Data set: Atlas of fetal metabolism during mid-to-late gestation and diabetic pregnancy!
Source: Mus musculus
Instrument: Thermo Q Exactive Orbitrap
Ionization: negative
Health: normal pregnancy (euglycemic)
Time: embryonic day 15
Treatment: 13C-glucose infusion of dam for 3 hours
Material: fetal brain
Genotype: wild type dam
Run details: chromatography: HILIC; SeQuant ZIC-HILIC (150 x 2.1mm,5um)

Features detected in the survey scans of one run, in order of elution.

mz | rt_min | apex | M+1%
411.0891 | 13.16 | 2.4e4 | -
197.9569 | 13.16 | 1.8e4 | -
449.1042 | 13.21 | 2.2e5 | 23
258.9206 | 13.21 | 4.8e4 | -
174.9459 | 13.21 | 4.8e4 | -
224.0483 | 13.21 | 4.0e4 | -
182.9307 | 13.21 | 3.7e4 | -
471.0862 | 13.21 | 3.7e4 | -
174.9170 | 13.21 | 1.3e4 | -
493.0687 | 13.21 | 1.2e4 | -
139.0058 | 13.27 | 1.6e4 | -
216.9276 | 13.27 | 1.5e4 | -
320.8957 | 13.33 | 2.2e4 | -
196.9279 | 13.33 | 2.2e4 | -
257.9243 | 13.33 | 1.4e4 | -
170.9958 | 13.39 | 1.0e5 | -
158.9429 | 13.39 | 5.7e4 | -
118.9502 | 13.39 | 5.2e4 | -
182.9382 | 13.39 | 4.8e4 | -
298.9131 | 13.39 | 4.8e4 | 20
220.9355 | 13.39 | 3.5e4 | -
208.9339 | 13.39 | 2.3e4 | -
258.8913 | 13.39 | 1.6e4 | -
152.9258 | 13.45 | 2.8e4 | -
194.9392 | 13.45 | 2.8e4 | -
150.9369 | 13.45 | 1.7e4 | -
297.9168 | 13.45 | 1.6e4 | -
178.9023 | 13.45 | 1.5e4 | -
94.9690 | 13.45 | 1.5e4 | -
236.9209 | 13.45 | 1.3e4 | -
250.0362 | 13.51 | 6.6e4 | -
192.9186 | 13.51 | 3.0e4 | -
180.9512 | 13.51 | 1.6e4 | -
94.9917 | 13.57 | 2.1e5 | -
206.0459 | 13.57 | 7.3e4 | -
286.0128 | 13.57 | 1.8e4 | -
176.9410 | 13.63 | 3.0e4 | -
136.9483 | 13.63 | 2.6e4 | -
408.8896 | 13.63 | 1.3e4 | -
183.0298 | 13.69 | 9.1e4 | -
182.9352 | 13.69 | 8.6e4 | -
182.9876 | 13.69 | 7.4e4 | -
182.9302 | 13.69 | 3.9e4 | -
185.0280 | 13.69 | 2.9e4 | -
95.0042 | 13.69 | 2.1e4 | -
94.9692 | 13.69 | 2.1e4 | -
141.9652 | 13.69 | 1.5e4 | -
325.1837 | 13.75 | 2.1e4 | -
380.8317 | 13.75 | 1.2e4 | -
182.8985 | 13.80 | 9.0e4 | -
282.8552 | 13.80 | 5.3e4 | -
184.9860 | 13.80 | 2.7e4 | -
378.8424 | 13.80 | 2.1e4 | -
358.8498 | 13.80 | 2.0e4 | -
280.8601 | 13.80 | 1.6e4 | -
146.9197 | 13.80 | 1.4e4 | -
240.8954 | 13.80 | 1.3e4 | -
471.9611 | 13.80 | 1.3e4 | -
260.8733 | 13.87 | 1.6e5 | -
118.9409 | 13.87 | 7.1e4 | -
358.8374 | 13.87 | 3.4e4 | -
94.9892 | 13.87 | 1.9e4 | -
300.8529 | 13.87 | 1.6e4 | -
322.8474 | 13.87 | 1.5e4 | -
276.8471 | 13.87 | 1.5e4 | -
316.8309 | 13.87 | 1.2e4 | -
182.9955 | 13.93 | 2.7e4 | -
158.9749 | 13.93 | 1.9e4 | -
297.1525 | 13.93 | 1.4e4 | -
172.9162 | 13.99 | 2.0e4 | -
158.9242 | 14.05 | 1.3e5 | -
406.9017 | 14.05 | 1.3e5 | 21
362.8217 | 14.05 | 3.8e4 | -
484.8789 | 14.05 | 1.6e4 | -
384.8034 | 14.05 | 1.5e4 | -
320.8620 | 14.05 | 1.2e4 | -
340.8393 | 14.10 | 1.3e5 | -
178.9143 | 14.10 | 2.6e4 | -
186.9034 | 14.10 | 1.5e4 | -
388.8911 | 14.10 | 1.5e4 | -
94.9818 | 14.10 | 1.4e4 | -
74.9924 | 14.16 | 5.3e4 | -
380.8195 | 14.16 | 1.4e4 | -
183.0277 | 14.28 | 7.5e4 | -
184.9512 | 14.35 | 1.8e4 | -
184.9369 | 14.35 | 1.5e4 | -
94.9695 | 14.40 | 2.0e4 | -
156.9419 | 14.46 | 1.9e5 | -
140.9643 | 14.46 | 1.0e5 | -
182.9376 | 14.53 | 8.2e4 | -
134.9598 | 14.53 | 5.1e4 | -
182.9304 | 14.53 | 4.4e4 | -
184.9342 | 14.53 | 2.6e4 | -
268.0708 | 14.53 | 2.0e4 | -
420.8057 | 14.53 | 1.8e4 | -
190.9179 | 14.53 | 1.6e4 | -
209.8922 | 14.53 | 1.6e4 | -
142.9619 | 14.53 | 1.5e4 | -
305.9940 | 14.53 | 1.3e4 | -
398.8236 | 14.58 | 7.5e4 | -
